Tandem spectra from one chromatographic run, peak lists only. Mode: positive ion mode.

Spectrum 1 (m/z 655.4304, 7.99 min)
strong (>30%): 655.433
medium (5-30%): 226.950 337.110 338.109 339.112 401.225 652.414 653.445
weak (<5%): 136.083 186.125 200.118 273.191 287.182 632.425

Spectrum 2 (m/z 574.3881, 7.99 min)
strong (>30%): 574.388
medium (5-30%): 90.976 128.951 186.910 235.162 244.878 259.167 337.102 365.134 571.355 571.402
weak (<5%): 382.841 395.258 553.430

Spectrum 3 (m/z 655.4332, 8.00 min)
strong (>30%): 337.108 338.108 655.433
medium (5-30%): 117.093 226.957 229.143 339.112 632.431 633.440 652.959
weak (<5%): 87.046 644.447 652.418 653.442

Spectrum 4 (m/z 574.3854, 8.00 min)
strong (>30%): 574.385
medium (5-30%): 87.041 128.954 133.112 177.114 206.137 216.921 227.186 261.110 337.106 366.145 569.568 571.363 571.903

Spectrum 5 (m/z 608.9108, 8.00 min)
strong (>30%): 87.042 130.102 145.091 184.888 200.948 201.124 229.086 435.309 562.388 574.890 581.889 588.391 588.880 600.406

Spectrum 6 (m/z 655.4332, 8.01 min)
strong (>30%): 337.104 338.108 655.434
medium (5-30%): 203.136 229.145 339.117 340.110 653.445
weak (<5%): 177.117 215.138 217.142 312.832 563.371 652.071

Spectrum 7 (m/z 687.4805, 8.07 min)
strong (>30%): 117.091 175.131 186.124 215.147 233.175 244.167 273.186 505.334 679.475
medium (5-30%): 81.032 157.103 185.118 389.246 684.443

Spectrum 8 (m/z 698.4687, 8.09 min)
strong (>30%): 698.470
medium (5-30%): 226.953
weak (<5%): 117.092 175.131 185.112 186.916 273.186 337.113 430.922 678.590 688.486 695.477 695.999 696.472

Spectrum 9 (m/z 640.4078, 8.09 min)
strong (>30%): 640.411
medium (5-30%): 87.044 184.893 311.298 337.109 408.866 604.862 636.667 637.146 637.544 637.932 638.433
weak (<5%): 115.072 504.055

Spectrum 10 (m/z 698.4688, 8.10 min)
strong (>30%): 698.466
weak (<5%): 117.088 195.008 215.144 226.950 244.168 302.696 337.087 415.189 505.333 633.192 678.587 695.464 695.981

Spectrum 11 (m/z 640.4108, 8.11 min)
strong (>30%): 640.406
medium (5-30%): 87.044 638.431
weak (<5%): 320.297 325.166 325.193 337.102 365.135 604.355 617.904 622.430 637.435 637.928 638.367

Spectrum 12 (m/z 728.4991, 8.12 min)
strong (>30%): 728.498
medium (5-30%): 724.598 725.607 726.011 726.529
weak (<5%): 117.089 175.131 226.945 349.206 365.138 685.422 698.961 725.465 726.493

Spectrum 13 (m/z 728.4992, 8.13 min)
strong (>30%): 728.500
medium (5-30%): 724.605 725.608 725.821 726.506
weak (<5%): 117.091 175.130 184.888 244.175 685.447 698.467 725.471 726.021 726.170

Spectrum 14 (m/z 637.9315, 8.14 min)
strong (>30%): 87.045 258.164 325.201 637.937
medium (5-30%): 200.122 229.140 337.103 362.929 533.335 601.161 617.416 617.914 631.195 631.408

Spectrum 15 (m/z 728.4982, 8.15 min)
strong (>30%): 728.499
weak (<5%): 117.091 175.133 186.122 215.143 244.168 273.187 320.860 331.217 724.598 725.461 725.609 726.017 726.527

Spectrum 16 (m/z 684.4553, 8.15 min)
strong (>30%): 684.455
medium (5-30%): 114.926 115.077 205.105 216.920 325.298 337.102 366.145 367.143 408.234 681.387 681.975
weak (<5%): 87.042 379.899

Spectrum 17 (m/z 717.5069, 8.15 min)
strong (>30%): 117.089 175.136
medium (5-30%): 81.030 99.078 215.142 226.952 233.175 244.163 273.184 389.286 414.311 447.298 684.950 715.432

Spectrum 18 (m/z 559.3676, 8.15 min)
strong (>30%): 559.369
medium (5-30%): 80.948 157.118 158.960 210.931 216.925 226.956 262.202 352.893 463.253 484.157 557.338 557.414 557.447

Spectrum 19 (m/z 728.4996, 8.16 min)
strong (>30%): 728.499
medium (5-30%): 726.026 726.528
weak (<5%): 115.077 117.090 175.133 186.124 215.146 233.178 244.162 302.207 724.611 724.973 725.468

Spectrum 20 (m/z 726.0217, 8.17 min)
strong (>30%): 117.093 331.202 723.388 723.608 724.396 726.028
medium (5-30%): 157.111 184.073 252.875 447.290 561.358 563.378 691.697 723.518

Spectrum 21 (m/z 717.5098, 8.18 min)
strong (>30%): 117.089 175.133 186.124
medium (5-30%): 215.142 226.955 233.170 244.163 255.159 273.188 389.248 447.303 505.328 679.468 684.460

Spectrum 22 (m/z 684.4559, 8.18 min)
strong (>30%): 684.455
medium (5-30%): 365.134 645.623 680.936 681.974 682.484
weak (<5%): 90.977 133.079 228.115 325.202 338.085 381.377 648.936 682.417

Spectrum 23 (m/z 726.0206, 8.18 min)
strong (>30%): 117.091 389.250 723.399 723.600 724.475 726.023
medium (5-30%): 101.098 115.074 175.134 215.143 273.185 447.297 621.329 723.492

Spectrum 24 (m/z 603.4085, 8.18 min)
strong (>30%): 603.409
medium (5-30%): 601.406 601.451
weak (<5%): 100.084 128.951 312.996 365.128 368.142 399.058 435.122 545.259 595.178 601.262 601.899

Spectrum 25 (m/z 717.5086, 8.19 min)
strong (>30%): 115.077 117.091 175.129 186.124 215.145 233.174 244.166 273.182 302.208 331.234 389.252
medium (5-30%): 81.031 101.094 684.458

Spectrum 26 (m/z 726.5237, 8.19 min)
strong (>30%): 117.092 244.163 724.471 726.520
medium (5-30%): 215.147 302.713 313.195 331.202 389.243 723.494 723.596 724.388 724.977 725.010

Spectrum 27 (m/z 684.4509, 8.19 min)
strong (>30%): 684.457
medium (5-30%): 366.147 645.620 646.634 682.486
weak (<5%): 272.191 273.187 337.109 365.141 367.139 661.946 680.932 682.429 682.636

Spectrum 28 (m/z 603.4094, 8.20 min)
strong (>30%): 603.411
medium (5-30%): 157.123 200.951 337.102 600.578
weak (<5%): 81.029 101.095 128.953 135.006 227.235 284.847 293.142 600.914 601.460

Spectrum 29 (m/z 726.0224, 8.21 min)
strong (>30%): 117.090 233.175 235.162 447.297 621.424 717.521 722.584 723.395 723.613 724.401 724.463 726.022
medium (5-30%): 273.187 723.498

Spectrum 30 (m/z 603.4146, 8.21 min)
strong (>30%): 603.408
medium (5-30%): 143.077 184.890 225.795 226.950 243.090 264.925 291.138 314.210 334.195 337.098 365.138 371.841 380.282

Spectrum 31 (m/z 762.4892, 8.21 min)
strong (>30%): 728.498 729.000
medium (5-30%): 101.072 131.066 158.966 226.950 466.304 481.375 662.427 727.502 729.489 729.993 744.832 758.470

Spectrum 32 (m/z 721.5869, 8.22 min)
strong (>30%): 101.096 117.092 389.252 505.337 721.588
medium (5-30%): 175.132 186.121 215.140 244.165 273.184 331.220 447.293 563.367 679.462

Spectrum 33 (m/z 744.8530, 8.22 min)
strong (>30%): 175.131 213.114 226.947 258.167 284.800 365.144 380.248 389.294 466.298 566.512 583.904 621.436 646.845 677.441

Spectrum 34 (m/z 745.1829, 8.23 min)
strong (>30%): 745.179
medium (5-30%): 99.080 117.092 184.887 197.116 336.931 389.257 404.924 438.287 472.894 481.025 742.605 743.180 743.530

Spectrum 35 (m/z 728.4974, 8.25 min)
strong (>30%): 728.497
medium (5-30%): 726.020
weak (<5%): 117.092 175.137 215.147 252.880 273.694 447.292 563.376 724.809 724.977 725.498 725.838 726.513

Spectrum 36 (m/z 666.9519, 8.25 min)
strong (>30%): 87.044 184.891 496.267 599.426 664.454
medium (5-30%): 173.153 200.124 343.205 362.921 459.888 590.015 600.509 646.451 663.543

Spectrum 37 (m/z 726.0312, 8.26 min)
strong (>30%): 99.082 117.090 175.131 226.949 273.189 302.210 365.139 389.268 447.296 503.325 506.346 563.397 724.476 726.021

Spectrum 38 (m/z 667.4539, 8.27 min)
strong (>30%): 83.089 87.043 200.118 226.951 299.162 352.234 599.431 600.427 646.425 647.421 652.439 661.453 665.500 667.447

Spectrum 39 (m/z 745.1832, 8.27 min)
strong (>30%): 745.180
medium (5-30%): 158.967 186.122 325.220 351.213 389.257 447.292 488.335 496.330 506.344 583.407 682.933 742.439 743.537

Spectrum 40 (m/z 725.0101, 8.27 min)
strong (>30%): 87.044 175.132 184.888 233.179 244.166 505.317 619.404 679.468 721.583 721.996 722.493 722.983 723.392 723.478

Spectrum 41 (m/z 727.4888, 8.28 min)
strong (>30%): 727.490
medium (5-30%): 115.075
weak (<5%): 176.133 184.886 273.178 456.837 599.427 717.490 724.461 724.938 725.015 725.483 725.839 725.964

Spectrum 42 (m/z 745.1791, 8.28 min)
strong (>30%): 745.183
medium (5-30%): 117.090 175.131 178.131 186.123 226.952 305.875 306.271 363.897 383.277 472.912 583.405 621.418 743.521

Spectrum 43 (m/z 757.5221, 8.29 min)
strong (>30%): 757.522
medium (5-30%): 158.952 226.953 235.165 337.107 389.276 418.783 665.544 727.489 728.493 729.002 754.558 755.498 755.537

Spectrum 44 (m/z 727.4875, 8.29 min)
strong (>30%): 337.104 727.493
medium (5-30%): 338.106 724.972 725.529 725.821
weak (<5%): 117.094 158.965 175.132 244.163 389.262 503.306 724.456 725.034

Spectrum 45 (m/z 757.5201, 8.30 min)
strong (>30%): 757.519
medium (5-30%): 365.136 755.036 755.541
weak (<5%): 175.131 244.155 337.103 427.225 444.239 727.502 728.500 754.445 754.518 754.582

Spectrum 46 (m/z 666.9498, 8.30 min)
strong (>30%): 87.043 200.120 203.132 226.947 646.424 663.468 666.951
medium (5-30%): 117.093 124.089 261.165 430.919 591.195 599.464 664.474

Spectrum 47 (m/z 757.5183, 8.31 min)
strong (>30%): 757.521
medium (5-30%): 215.145 365.134 366.134 754.555 755.517 755.560
weak (<5%): 81.031 158.963 226.952 563.385 679.462 755.036 755.065

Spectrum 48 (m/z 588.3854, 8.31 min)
strong (>30%): 588.384
medium (5-30%): 226.952 249.160 585.434 586.414
weak (<5%): 87.045 184.881 216.895 302.225 305.152 346.778 365.174 485.976 586.463

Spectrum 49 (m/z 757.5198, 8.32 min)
strong (>30%): 757.519
medium (5-30%): 754.551 755.557
weak (<5%): 216.922 220.090 226.952 233.171 291.223 365.134 366.150 754.840 755.037 755.250 755.619

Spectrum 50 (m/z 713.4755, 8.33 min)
strong (>30%): 713.479
medium (5-30%): 87.044 710.997
weak (<5%): 81.029 117.089 205.090 226.953 320.869 445.273 690.464 690.976 710.422 711.426 711.490

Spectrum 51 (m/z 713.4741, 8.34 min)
strong (>30%): 713.471
weak (<5%): 100.082 200.120 226.952 229.144 233.172 244.170 346.793 524.839 621.401 679.491 680.466 690.473 690.979

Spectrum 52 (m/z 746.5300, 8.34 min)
strong (>30%): 744.843
medium (5-30%): 115.074 117.092 157.118 175.131 186.128 244.162 331.229 360.252 447.287 467.313 679.457 713.475 737.495

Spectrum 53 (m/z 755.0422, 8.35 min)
strong (>30%): 175.132 755.044
medium (5-30%): 99.083 117.094 186.127 244.170 273.188 365.141 366.124 447.286 505.335 619.404 746.517 747.529

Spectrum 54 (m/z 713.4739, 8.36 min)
strong (>30%): 713.474
medium (5-30%): 711.006
weak (<5%): 99.080 153.041 186.117 226.949 329.201 505.332 512.873 661.448 690.488 711.400 711.528 711.658

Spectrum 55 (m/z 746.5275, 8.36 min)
strong (>30%): 186.126 744.844
medium (5-30%): 101.096 117.090 132.992 175.133 215.146 226.947 233.174 244.164 447.293 505.328 679.467 713.984

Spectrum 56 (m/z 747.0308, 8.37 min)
strong (>30%): 744.848 745.180 745.512
medium (5-30%): 117.091 175.134 186.124 215.146 244.163 273.185 331.230 389.255 447.293 737.502 743.538

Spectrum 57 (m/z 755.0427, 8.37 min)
strong (>30%): 117.092 505.325 755.041
medium (5-30%): 175.132 186.122 233.173 244.167 273.183 331.237 447.295 621.432 737.503 746.541 753.495

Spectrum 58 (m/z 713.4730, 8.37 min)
strong (>30%): 713.479
medium (5-30%): 87.044 244.175 311.861 690.484 709.999 710.658 711.501
weak (<5%): 101.065 226.948 320.865 621.429 661.441 711.003

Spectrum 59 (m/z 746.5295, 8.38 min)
strong (>30%): 744.846
medium (5-30%): 81.031 99.082 117.090 175.134 186.123 215.143 233.177 244.165 273.184 302.213 447.292 505.337 737.498

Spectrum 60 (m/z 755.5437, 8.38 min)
strong (>30%): 755.541
medium (5-30%): 117.090 157.105 175.133 186.123 215.147 244.168 255.161 273.189 302.215 389.250 505.337 563.367 737.504

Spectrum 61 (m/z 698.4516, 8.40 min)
strong (>30%): 698.453
medium (5-30%): 87.044 158.963 226.951 695.982 696.478
weak (<5%): 337.104 362.926 374.753 422.882 430.912 508.888 512.597 679.584

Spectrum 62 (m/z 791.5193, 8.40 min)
strong (>30%): 757.521 758.024
medium (5-30%): 87.043 216.924 226.951 260.929 745.851 756.519 757.028 758.524 759.013 788.205 788.498 789.498

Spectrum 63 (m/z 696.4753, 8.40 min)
strong (>30%): 87.043 184.876 203.119 261.172 263.239 319.211 337.101 567.726 675.954 676.458 693.483 693.927 694.003 694.448

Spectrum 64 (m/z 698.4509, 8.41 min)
strong (>30%): 698.452
medium (5-30%): 87.044 226.950 695.970 696.475
weak (<5%): 158.963 338.104 362.934 417.254 430.925 675.448 675.955 676.448 695.470

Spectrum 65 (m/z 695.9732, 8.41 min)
strong (>30%): 87.042 226.953 695.970
medium (5-30%): 90.977 99.046 99.082 229.138 245.003 352.929 388.849 420.890 675.444 675.948 694.444

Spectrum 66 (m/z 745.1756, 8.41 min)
strong (>30%): 745.182
medium (5-30%): 99.079 115.076 117.090 175.131 186.123 215.143 273.189 447.290 505.342 621.416 679.457 737.496 743.521

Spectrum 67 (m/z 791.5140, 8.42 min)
strong (>30%): 757.520 758.024 758.520
medium (5-30%): 226.949 331.213 430.923 488.866 745.520 756.505 757.005 759.024 787.522 789.482 789.543

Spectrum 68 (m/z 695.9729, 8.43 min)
strong (>30%): 87.044 695.979
medium (5-30%): 197.115 200.124 229.143 256.132 341.200 621.405 661.460 675.453 675.947 676.455 692.465 693.492

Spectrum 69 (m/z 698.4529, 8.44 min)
strong (>30%): 698.452
medium (5-30%): 87.044 695.976 696.475
weak (<5%): 184.890 200.122 226.950 316.210 631.474 647.428 675.442 675.949 696.545 696.654

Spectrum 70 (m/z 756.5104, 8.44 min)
strong (>30%): 756.511
medium (5-30%): 331.230 447.286
weak (<5%): 115.076 158.967 233.177 255.159 273.191 362.930 388.232 445.266 675.443 754.047 754.515

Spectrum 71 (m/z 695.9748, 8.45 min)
strong (>30%): 87.044 226.956 258.161 316.195 646.934 652.439 675.462 675.957 693.505 695.983
medium (5-30%): 129.987 203.132 316.716 341.203

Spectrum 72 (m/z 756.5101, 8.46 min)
strong (>30%): 756.510
medium (5-30%): 754.034
weak (<5%): 99.080 117.092 186.126 216.932 226.954 244.169 331.238 362.922 619.407 621.427 746.538 754.535

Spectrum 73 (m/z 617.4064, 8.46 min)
strong (>30%): 617.408
medium (5-30%): 184.889 365.134 447.305
weak (<5%): 163.143 264.177 268.860 337.101 339.249 554.373 573.365 615.434 615.606 615.874

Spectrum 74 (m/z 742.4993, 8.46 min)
strong (>30%): 742.498
medium (5-30%): 81.031 117.092 175.133 214.138 301.188 389.252 505.336 603.406 621.429 679.463 719.503 737.504 738.507

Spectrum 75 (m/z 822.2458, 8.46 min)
strong (>30%): 822.234
medium (5-30%): 271.159 306.201 320.864 346.781 489.334 583.392 628.599 785.532 786.530 787.546 819.607 820.471 820.591

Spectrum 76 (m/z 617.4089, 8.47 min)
strong (>30%): 617.408
weak (<5%): 80.946 206.142 215.167 235.161 293.074 293.187 337.115 469.333 565.404 614.404 614.448 614.923 615.584

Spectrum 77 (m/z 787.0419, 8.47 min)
strong (>30%): 787.045
medium (5-30%): 226.947 233.175 756.526 757.010 784.562 785.441 785.539
weak (<5%): 175.131 244.156 273.182 757.513 779.705 784.072

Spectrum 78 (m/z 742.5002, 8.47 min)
strong (>30%): 742.498
medium (5-30%): 87.044 115.078 117.092 226.951 244.165 409.761 430.288 679.456 719.496 720.479 737.506 740.016 740.528

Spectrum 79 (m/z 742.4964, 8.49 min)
strong (>30%): 742.495
medium (5-30%): 97.070 215.149 325.222 380.749 389.240 438.292 467.308 496.334 563.383 679.448 719.499 719.986 738.204

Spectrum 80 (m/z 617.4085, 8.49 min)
strong (>30%): 617.410
medium (5-30%): 216.934 226.954 279.017 286.832 594.898 614.400 614.936 615.442 615.578
weak (<5%): 231.209 525.993 584.686 595.064

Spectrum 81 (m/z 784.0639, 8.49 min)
strong (>30%): 117.090 158.966 175.133 184.891 200.954 226.951 698.952 756.480 776.562 781.542 782.530 784.071
medium (5-30%): 267.116 508.277

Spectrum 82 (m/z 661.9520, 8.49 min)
strong (>30%): 661.952
medium (5-30%): 158.963 184.896 215.150 218.913 226.949 252.884 255.158 267.172 364.922 388.839 524.831 622.826 625.357

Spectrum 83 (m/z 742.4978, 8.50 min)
strong (>30%): 742.493
medium (5-30%): 99.080 325.228 331.211 719.497 719.992 737.506 740.014
weak (<5%): 287.187 445.280 447.290 496.332 720.494 739.509

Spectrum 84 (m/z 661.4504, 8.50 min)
strong (>30%): 661.450
medium (5-30%): 184.886 235.161 252.873
weak (<5%): 90.974 95.087 185.889 206.143 287.184 371.236 472.900 613.922 658.976 659.516

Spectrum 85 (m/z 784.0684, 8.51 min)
strong (>30%): 784.058
medium (5-30%): 117.091 216.914 302.208 302.708 331.216 337.114 365.125 445.282 505.331 621.426 698.385 740.632 781.519

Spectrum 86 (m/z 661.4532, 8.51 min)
strong (>30%): 661.451
medium (5-30%): 99.079
weak (<5%): 87.043 200.956 218.931 226.954 233.082 235.156 320.863 474.332 640.933 658.356 658.955 659.469

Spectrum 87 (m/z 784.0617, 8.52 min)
strong (>30%): 117.091 784.070
medium (5-30%): 99.082 175.134 216.921 226.953 331.208 360.757 371.233 563.373 739.530 773.169 777.540 781.558

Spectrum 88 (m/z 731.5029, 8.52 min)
strong (>30%): 137.108 233.175 698.961 727.475 727.981 728.494 728.987 729.526
medium (5-30%): 184.890 200.119 226.949 287.684 430.915 689.447

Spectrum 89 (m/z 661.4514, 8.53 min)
strong (>30%): 661.451
medium (5-30%): 206.140 226.958 658.973
weak (<5%): 157.122 158.963 184.889 252.873 309.280 362.929 456.837 551.326 612.946 659.479

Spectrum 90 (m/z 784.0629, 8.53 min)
strong (>30%): 175.135 226.954 273.188 505.335 784.064
medium (5-30%): 117.088 302.215 365.141 371.241 447.288 621.412 679.467 781.523 781.618

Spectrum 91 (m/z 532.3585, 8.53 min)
strong (>30%): 532.356
medium (5-30%): 158.963 184.890 197.983 226.953 256.967 291.233 337.094 415.428 415.776 443.309 490.991 529.326 530.339

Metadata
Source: Homo sapiens
MS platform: maXis
Material: feces
Data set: Danone fermentation study
Keywords: fecal, fermentation, fermented foods
Repository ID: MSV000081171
